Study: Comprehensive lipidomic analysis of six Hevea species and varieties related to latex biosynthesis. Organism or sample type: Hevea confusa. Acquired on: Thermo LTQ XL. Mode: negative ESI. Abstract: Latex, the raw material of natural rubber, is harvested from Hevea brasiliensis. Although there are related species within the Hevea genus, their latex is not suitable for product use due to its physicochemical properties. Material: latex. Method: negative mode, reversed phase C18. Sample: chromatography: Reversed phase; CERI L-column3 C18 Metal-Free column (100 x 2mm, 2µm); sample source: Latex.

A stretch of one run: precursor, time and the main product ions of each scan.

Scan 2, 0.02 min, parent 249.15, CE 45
strong (>30%): 244.93 150.98 105.62 104.90

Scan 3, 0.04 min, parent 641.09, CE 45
strong (>30%): 471.45 460.02 449.69 442.78 402.15 209.42 185.61 152.24 146.40 143.21 139.94 133.64 125.91 124.48 112.76 109.36

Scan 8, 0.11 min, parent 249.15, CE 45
strong (>30%): 246.93 236.13 222.99 215.19 146.37 142.66 100.80

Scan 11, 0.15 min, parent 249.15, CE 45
strong (>30%): 249.15 214.79 199.12 192.60 178.97 175.50 159.89 105.34

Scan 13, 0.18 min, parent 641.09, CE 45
strong (>30%): 555.29 502.24 470.61 423.08 410.17 331.71 326.61 303.12 283.16 206.57 189.70 188.11 181.82 143.91 128.57 114.55 114.52 106.57 103.97

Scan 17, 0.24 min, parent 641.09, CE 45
strong (>30%): 447.46 441.77 412.93 310.98 255.86 191.66 167.77 166.80 147.64 139.19 114.19 113.51 110.99 109.89 103.50

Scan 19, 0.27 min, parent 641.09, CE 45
strong (>30%): 445.85 417.21 262.84 253.71 239.58 200.33 163.49 153.26 136.27 128.49 101.78

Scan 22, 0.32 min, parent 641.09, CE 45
strong (>30%): 560.33 521.94 435.45 417.53 326.05 184.09 154.51 150.03 129.28

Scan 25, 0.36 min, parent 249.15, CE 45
strong (>30%): 235.53 145.64 128.97 119.92 117.80 111.53 107.05 104.01 102.27

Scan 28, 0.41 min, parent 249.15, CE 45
strong (>30%): 249.15 208.44 159.54 117.91 108.95 104.83

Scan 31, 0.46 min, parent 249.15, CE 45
strong (>30%): 202.18 173.13 139.55 114.93 112.59 111.97 107.58 106.23

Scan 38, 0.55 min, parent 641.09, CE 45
strong (>30%): 585.75 576.92 492.90 421.94 410.95 338.21 259.04 257.52 159.82 127.40 106.53

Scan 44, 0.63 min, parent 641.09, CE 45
strong (>30%): 539.67 274.61 225.98 224.04 184.30 177.36 153.40 146.08 126.80 115.13

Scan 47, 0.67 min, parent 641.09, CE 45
strong (>30%): 640.89 550.15 515.99 448.43 405.59 389.57 361.63 300.13 264.43 261.75 225.36 181.52 177.41 168.75 165.74 151.57 150.28 137.61 133.61 130.20

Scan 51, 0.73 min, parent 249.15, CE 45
strong (>30%): 240.96 233.47 224.21 213.33 212.78 179.66 170.57 169.99 160.37 157.33 153.72 138.95 125.50 123.48 123.25 114.36 111.38

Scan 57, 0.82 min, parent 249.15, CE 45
strong (>30%): 249.15 218.32 201.74 175.72 170.51 150.81 132.23 129.36 121.71 120.05 112.46

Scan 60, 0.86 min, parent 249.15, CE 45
strong (>30%): 240.58 233.51 216.89 189.62 177.62 176.28 155.47 153.89 153.35 125.56 125.47 110.14 109.50

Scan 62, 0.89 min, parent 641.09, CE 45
strong (>30%): 583.65 555.48 429.07 368.29 210.59 186.85 185.67 179.02 124.69 120.42 116.69 112.26

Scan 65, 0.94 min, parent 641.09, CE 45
strong (>30%): 329.55 292.50 269.21 215.77 182.18 136.62 124.01 116.62 110.37 107.79 105.65

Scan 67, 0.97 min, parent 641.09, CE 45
strong (>30%): 543.04 448.30 445.38 443.10 368.28 339.14 217.11 189.95 171.27 154.30 132.85 131.19 116.00

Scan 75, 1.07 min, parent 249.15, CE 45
strong (>30%): 206.71 167.54 160.18 136.39 129.42 113.79 105.05

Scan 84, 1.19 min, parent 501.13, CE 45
strong (>30%): 501.14
medium (5-30%): 471.13 463.27 326.29 308.93 301.11 259.92 128.48 122.03 118.69 114.24 113.98 113.33 111.93 106.70 104.61

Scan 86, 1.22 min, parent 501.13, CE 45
strong (>30%): 501.13
medium (5-30%): 444.01 366.33 276.42 265.60 158.09 107.07

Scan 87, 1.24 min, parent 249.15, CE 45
strong (>30%): 195.42 181.62 142.31 125.20 118.24 113.39 105.85 100.50 100.32

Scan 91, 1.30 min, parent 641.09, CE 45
strong (>30%): 615.53 615.45 585.33 476.18 462.48 385.56 279.52 273.86 266.97 261.61 240.31 191.05 184.07 158.92 147.61 131.42 109.18

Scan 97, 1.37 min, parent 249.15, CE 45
strong (>30%): 249.15 245.12 212.93 210.23 182.37 181.86 151.86 141.37 121.24 114.62 112.73

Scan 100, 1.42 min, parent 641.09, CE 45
strong (>30%): 597.29 410.93 350.81 339.56 297.02 292.03 288.93 283.16 279.61 271.14 264.52 209.12 181.38 179.51 177.62 157.19 154.92 115.18 103.95 102.91

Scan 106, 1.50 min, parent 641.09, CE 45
strong (>30%): 635.44 445.42 305.77 263.38 201.17 197.23 163.01 148.37 145.51 137.44 126.85 124.41 117.45 111.21 107.46

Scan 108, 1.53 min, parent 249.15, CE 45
strong (>30%): 249.15 218.24 189.08 188.39 183.80 157.89 151.42 126.00 117.58

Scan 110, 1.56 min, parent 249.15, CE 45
strong (>30%): 191.87 169.98 163.84 163.47 152.47 139.62 132.22 117.24 114.02

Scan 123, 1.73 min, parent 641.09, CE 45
strong (>30%): 602.47 598.73 544.72 436.84 419.73 309.81 281.16 222.50 222.48 216.21 185.40 183.63 181.99 177.52 164.10 144.68 143.13 141.31 137.50 104.09

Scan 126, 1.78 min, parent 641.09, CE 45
strong (>30%): 516.09 466.69 400.29 353.66 331.51 266.83 247.66 243.71 224.35 176.43 163.15 153.40 144.27 143.42 129.71 124.22 104.66 104.11 100.14

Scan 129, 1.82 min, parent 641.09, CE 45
strong (>30%): 567.48 504.68 347.64 316.80 301.35 247.04 217.54 209.65 184.02 155.75 106.89 106.57 104.93

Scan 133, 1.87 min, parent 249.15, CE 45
strong (>30%): 211.99 150.38 149.28 131.24 124.19 121.57 111.67 106.97 106.34 106.14 103.73

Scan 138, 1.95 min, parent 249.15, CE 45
strong (>30%): 249.15 227.70 159.14 149.17 132.00 130.66 118.01 110.57 106.68

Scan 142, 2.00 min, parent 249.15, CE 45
strong (>30%): 243.79 233.50 152.55 125.23 120.73 105.47 100.82

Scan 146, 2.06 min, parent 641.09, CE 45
strong (>30%): 454.41 415.47 324.99 324.19 291.50 243.21 215.21 205.14 179.14 178.57 178.54 174.94 174.34 165.79 154.98 143.51 128.86

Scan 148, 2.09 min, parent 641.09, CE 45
strong (>30%): 526.55 522.49 478.21 452.22 428.89 294.36 292.57 218.19 189.56 169.20 150.90 135.04 126.28 104.56

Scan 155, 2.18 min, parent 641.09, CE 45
strong (>30%): 639.30 627.07 522.98 440.95 412.59 326.85 291.30 278.93 249.69 217.16 208.04 199.13 198.87 146.94 145.62 138.47 138.30 134.96 129.06 124.67 115.99 109.79 105.95 101.70

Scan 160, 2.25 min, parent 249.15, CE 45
strong (>30%): 245.91 235.46 197.75 186.17 184.42 152.76 132.22 128.18 118.54
